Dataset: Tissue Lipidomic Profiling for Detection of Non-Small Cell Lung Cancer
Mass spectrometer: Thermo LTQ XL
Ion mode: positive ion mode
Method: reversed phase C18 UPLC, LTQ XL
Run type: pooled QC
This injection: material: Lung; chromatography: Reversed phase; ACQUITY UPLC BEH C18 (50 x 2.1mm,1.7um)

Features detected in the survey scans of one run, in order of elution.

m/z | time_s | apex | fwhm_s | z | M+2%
217.1904 | 182 | 2.3e3 | 20 | - | -
117.1014 | 182 | 2.2e3 | 8 | - | -
338.3314 | 182 | 2.2e3 | 7 | - | -
772.6101 | 182 | 2.1e3 | 6 | - | -
330.3386 | 182 | 2.0e3 | 8 | - | -
133.1326 | 182 | 1.7e3 | 9 | - | -
54.0310 | 182 | 1.3e3 | 6 | - | -
934.6362 | 183 | 1.1e4 | 7 | 1 | 22
138.0541 | 183 | 2.2e3 | 5 | - | -
202.2159 | 183 | 2.1e3 | 23 | - | -
216.1587 | 183 | 1.8e3 | 18 | - | -
144.1378 | 183 | 1.7e3 | 12 | - | -
68.7300 | 183 | 1.5e3 | 14 | - | -
218.0595 | 184 | 3.9e3 | 15 | - | -
137.0452 | 184 | 2.8e3 | 23 | - | -
131.1170 | 184 | 2.7e3 | 7 | - | -
54.0275 | 184 | 2.3e3 | 11 | - | -
265.1939 | 184 | 2.1e3 | 6 | - | -
209.0954 | 184 | 1.9e3 | 12 | - | -
161.0703 | 184 | 1.6e3 | 11 | - | -
104.1062 | 185 | 6.5e4 | 23 | - | -
494.3567 | 185 | 9.1e3 | 9 | - | -
435.3440 | 185 | 8.4e3 | 9 | - | -
196.1173 | 185 | 3.4e3 | 32 | - | -
151.0346 | 185 | 2.8e3 | 13 | - | -
113.1065 | 185 | 2.7e3 | 21 | - | -
129.1016 | 185 | 2.5e3 | 14 | - | -
190.9173 | 185 | 1.5e3 | 14 | - | -
197.1262 | 186 | 1.2e4 | 4 | - | -
60.0437 | 186 | 3.5e3 | 26 | - | -
240.1799 | 186 | 3.3e3 | 23 | - | -
191.0848 | 186 | 3.1e3 | 6 | - | -
280.1647 | 186 | 3.1e3 | 27 | - | -
202.1428 | 186 | 2.4e3 | 10 | - | -
116.0811 | 186 | 2.0e3 | 7 | - | -
78.8983 | 186 | 1.7e3 | 8 | - | -
174.1596 | 187 | 5.8e4 | 59 | - | -
90.0906 | 187 | 5.1e4 | 30 | - | -
144.1019 | 187 | 4.2e3 | 12 | - | -
102.1339 | 187 | 3.1e3 | 12 | - | -
398.3436 | 187 | 2.8e3 | 8 | - | -
155.1285 | 187 | 2.5e3 | 42 | - | -
125.0702 | 187 | 2.5e3 | 11 | - | -
795.9211 | 187 | 1.9e3 | 6 | - | -
78.1360 | 188 | 1.6e4 | 6 | - | -
184.0749 | 188 | 6.7e3 | 12 | - | -
78.2469 | 188 | 5.9e3 | 5 | - | -
484.4408 | 188 | 3.8e3 | 7 | - | -
165.1116 | 188 | 2.5e3 | 7 | - | -
197.2056 | 188 | 2.1e3 | 4 | - | -
78.0248 | 189 | 3.6e4 | 8 | - | -
510.4481 | 189 | 1.7e4 | 11 | 1 | -
197.1227 | 189 | 1.2e4 | 13 | - | -
273.5077 | 189 | 7.2e3 | 35 | - | -
100.1115 | 189 | 6.5e3 | 16 | - | -
230.1741 | 189 | 3.5e3 | 25 | - | -
178.0363 | 189 | 3.1e3 | 20 | - | -
226.1643 | 189 | 2.8e3 | 29 | - | -
229.1790 | 189 | 2.6e3 | 7 | - | -
190.9133 | 189 | 1.9e3 | 13 | - | -
320.9911 | 189 | 1.9e3 | 23 | - | -
419.3169 | 189 | 1.6e3 | 9 | - | -
116.1427 | 190 | 3.2e4 | 38 | - | -
730.2405 | 190 | 1.1e4 | 10 | 1 | 62
707.2037 | 190 | 4.8e3 | 9 | - | -
312.0154 | 190 | 2.8e3 | 52 | - | -
54.0188 | 190 | 2.7e3 | 24 | - | -
197.0433 | 190 | 2.7e3 | 15 | - | -
131.1617 | 190 | 2.6e3 | 10 | - | -
391.2872 | 191 | 1.3e4 | 9 | - | -
610.4275 | 191 | 7.0e3 | 13 | 1 | -
429.5527 | 191 | 5.3e3 | 14 | - | -
966.4863 | 191 | 4.0e3 | 9 | - | -
76.0386 | 191 | 3.2e3 | 31 | - | -
484.4328 | 192 | 1.5e4 | 10 | 1 | -
198.9772 | 192 | 7.6e3 | 11 | - | -
610.4353 | 192 | 6.9e3 | 7 | 1 | -
590.4506 | 192 | 6.9e3 | 15 | 1 | -
139.0500 | 192 | 4.3e3 | 13 | - | -
966.4925 | 192 | 4.0e3 | 11 | - | -
618.5547 | 192 | 3.3e3 | 15 | - | -
54.0114 | 192 | 2.2e3 | 10 | - | -
281.2657 | 192 | 2.2e3 | 8 | - | -
524.7313 | 192 | 2.1e3 | 12 | - | -
68.7292 | 192 | 1.9e3 | 9 | - | -
755.6134 | 192 | 1.7e3 | 9 | - | -
217.0965 | 192 | 1.6e3 | 10 | - | -
586.4639 | 193 | 1.0e4 | 9 | 1 | -
311.0167 | 193 | 9.8e3 | 17 | - | -
221.0591 | 193 | 4.6e3 | 48 | - | -
131.1172 | 193 | 3.5e3 | 10 | - | -
302.3045 | 193 | 2.4e3 | 12 | - | -
432.2779 | 193 | 2.1e3 | 12 | - | -
161.0702 | 193 | 1.5e3 | 9 | - | -
61.0641 | 194 | 3.4e4 | 36 | - | -
103.1222 | 194 | 4.4e3 | 31 | - | -
138.0907 | 194 | 3.1e3 | 45 | - | -
424.4258 | 194 | 3.1e3 | 11 | - | -
315.5915 | 194 | 2.6e3 | 15 | - | -
356.9390 | 194 | 2.6e3 | 13 | - | -
258.1691 | 194 | 2.5e3 | 19 | - | -
133.1329 | 194 | 2.4e3 | 9 | - | -
274.2767 | 194 | 2.4e3 | 6 | - | -
642.4330 | 194 | 2.3e3 | 6 | - | -
172.1343 | 195 | 4.4e3 | 16 | - | -
410.3152 | 195 | 4.2e3 | 11 | - | -
684.5615 | 195 | 3.5e3 | 8 | - | -
528.4950 | 195 | 3.5e3 | 12 | - | -
227.0814 | 195 | 3.4e3 | 9 | - | -
84.0823 | 195 | 3.3e3 | 17 | - | -
1229.7241 | 195 | 3.1e3 | 5 | - | -
241.6241 | 195 | 2.8e3 | 9 | - | -
184.1325 | 195 | 2.5e3 | 14 | - | -
245.1934 | 195 | 2.3e3 | 6 | - | -
359.3697 | 195 | 2.2e3 | 7 | - | -
109.0750 | 195 | 2.1e3 | 9 | - | -
151.0350 | 195 | 1.8e3 | 10 | - | -
312.3245 | 195 | 6.5e3 | 8 | - | -
341.3185 | 195 | 4.7e3 | 13 | - | -
70.9394 | 195 | 4.2e3 | 18 | - | -
568.4241 | 195 | 3.2e3 | 16 | - | -
586.4740 | 195 | 2.7e3 | 5 | - | -
54.0073 | 195 | 2.4e3 | 7 | - | -
171.9907 | 195 | 1.8e3 | 7 | - | -
103.1240 | 195 | 1.5e3 | 13 | - | -
516.4289 | 196 | 7.5e3 | 11 | - | -
384.9334 | 196 | 4.2e3 | 46 | - | -
182.1380 | 196 | 3.4e3 | 29 | - | -
356.3138 | 196 | 3.1e3 | 11 | - | -
125.3581 | 196 | 2.2e3 | 12 | - | -
228.1489 | 196 | 2.0e3 | 42 | - | -
175.1304 | 196 | 1.3e3 | 7 | - | -
488.3913 | 197 | 2.3e4 | 10 | 1 | -
429.4083 | 197 | 9.0e3 | 18 | 1 | -
203.0538 | 197 | 2.4e3 | 7 | - | -
278.9562 | 197 | 2.1e3 | 6 | - | -
191.0849 | 197 | 2.0e3 | 11 | - | -
90.9759 | 197 | 2.0e3 | 12 | - | -
205.0738 | 197 | 1.7e3 | 8 | - | -
429.5635 | 198 | 5.1e3 | 9 | - | -
315.5990 | 198 | 3.0e3 | 9 | - | -
188.1290 | 198 | 2.8e3 | 12 | - | -
158.1181 | 198 | 2.4e3 | 11 | - | -
138.0544 | 198 | 2.4e3 | 16 | - | -
83.0596 | 198 | 1.5e3 | 9 | - | -
119.0883 | 198 | 1.5e3 | 8 | - | -
141.1128 | 199 | 1.6e4 | 20 | - | -
516.4221 | 199 | 1.4e4 | 11 | 1 | -
385.3539 | 199 | 7.6e3 | 9 | - | -
359.3246 | 199 | 5.8e3 | 19 | - | -
640.5314 | 199 | 2.7e3 | 9 | - | -
373.3423 | 199 | 2.2e3 | 12 | - | -
180.1019 | 199 | 1.7e3 | 7 | - | -
88.0750 | 200 | 6.0e4 | 25 | - | -
324.2154 | 200 | 8.7e3 | 46 | - | -
196.1536 | 200 | 4.2e3 | 15 | - | -
612.1589 | 200 | 4.0e3 | 8 | - | -
178.1583 | 200 | 3.5e3 | 40 | - | -
437.3433 | 200 | 3.4e3 | 10 | - | -
384.9382 | 200 | 2.8e3 | 8 | - | -
111.0545 | 200 | 2.5e3 | 19 | - | -
117.1013 | 200 | 2.3e3 | 5 | - | -
185.0759 | 200 | 2.3e3 | 22 | - | -
246.1691 | 200 | 1.8e3 | 13 | - | -
178.1225 | 200 | 1.3e3 | 5 | - | -
175.1627 | 201 | 3.0e3 | 28 | - | -
202.1430 | 201 | 2.8e3 | 13 | - | -
1142.3936 | 201 | 1.9e3 | 10 | - | -
108.0799 | 201 | 1.7e3 | 9 | - | -
1111.7669 | 201 | 1.7e3 | 8 | - | -
536.4640 | 202 | 6.2e3 | 10 | 1 | -
402.1810 | 202 | 2.9e3 | 14 | - | -
198.9887 | 202 | 2.6e3 | 6 | - | -
344.2265 | 202 | 2.6e3 | 12 | - | -
190.9185 | 202 | 2.3e3 | 9 | - | -
209.1378 | 202 | 1.9e3 | 11 | - | -
818.5913 | 202 | 1.9e3 | 5 | - | -
429.4024 | 203 | 2.3e4 | 16 | - | -
436.3454 | 203 | 6.9e3 | 21 | - | -
110.0595 | 203 | 6.4e3 | 8 | - | -
343.3344 | 203 | 4.2e3 | 12 | - | -
174.1288 | 203 | 3.3e3 | 11 | - | -
359.3297 | 203 | 2.7e3 | 8 | - | -
84.0809 | 204 | 7.3e3 | 27 | - | -
198.9860 | 204 | 6.2e3 | 8 | - | -
123.0908 | 204 | 4.6e3 | 15 | - | -
612.1682 | 204 | 3.4e3 | 7 | - | -
280.1645 | 204 | 3.3e3 | 9 | - | -
384.3384 | 204 | 3.1e3 | 7 | - | -
176.1061 | 204 | 2.3e3 | 13 | - | -
356.3504 | 204 | 2.1e3 | 10 | - | -
144.1018 | 205 | 4.4e3 | 7 | - | -
102.1304 | 205 | 3.7e3 | 9 | - | -
267.9848 | 205 | 2.3e3 | 8 | - | -
100.0863 | 205 | 2.0e3 | 15 | - | -
343.2940 | 205 | 1.8e3 | 12 | - | -
355.3668 | 206 | 4.4e4 | 3 | - | -
197.1266 | 206 | 1.7e4 | 31 | - | -
475.3540 | 206 | 7.1e3 | 10 | - | -
151.0967 | 206 | 5.1e3 | 7 | - | -
